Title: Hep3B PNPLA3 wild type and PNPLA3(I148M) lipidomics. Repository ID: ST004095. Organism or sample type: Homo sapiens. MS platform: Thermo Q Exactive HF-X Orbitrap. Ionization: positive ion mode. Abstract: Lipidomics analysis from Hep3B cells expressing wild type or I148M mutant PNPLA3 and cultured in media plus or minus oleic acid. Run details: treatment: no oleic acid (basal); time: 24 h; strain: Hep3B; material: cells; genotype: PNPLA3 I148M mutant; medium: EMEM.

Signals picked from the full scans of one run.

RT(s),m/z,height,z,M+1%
1171,951.741,2.6e6,1,76
1171,968.917,2.5e6,1,68
1171,951.884,2.1e6,1,62
1171,968.718,9.0e5,-,-
1171,856.794,6.7e5,1,53
1171,1368.991,6.1e5,-,-
1171,993.729,5.2e5,-,-
1172,975.809,1.4e6,-,-
1172,977.755,1.2e6,1,59
1172,1403.995,1.0e6,-,-
1172,984.802,8.2e5,1,77
1172,370.355,8.1e5,-,-
1172,226.951,5.1e5,-,-
1172,420.318,5.0e5,-,-
1173,838.747,6.3e5,-,-
1174,1267.160,1.1e6,1,87
1174,394.353,7.7e5,-,-
1174,1006.863,6.8e5,-,-
1175,891.684,5.1e6,1,62
1175,917.699,4.5e6,1,55
1175,900.768,3.7e6,1,51
1175,865.668,3.5e6,1,59
1175,952.795,3.4e6,1,65
1175,927.737,3.1e6,1,67
1175,886.780,2.1e6,-,-
1175,912.801,2.0e6,1,69
1175,1430.008,1.8e6,1,81
1175,1723.475,1.4e6,1,125
1175,938.819,1.3e6,1,47
1175,1250.135,1.2e6,1,65
1175,1456.024,1.2e6,1,97
1175,625.519,1.0e6,-,-
1175,760.674,1.0e6,-,-
1175,1698.461,1.0e6,-,-
1175,978.811,9.6e5,1,96
1175,571.471,7.4e5,-,-
1175,664.643,6.3e5,-,-
1175,330.264,5.4e5,-,-
1175,1025.832,5.1e5,-,-
1175,217.690,5.1e5,-,-
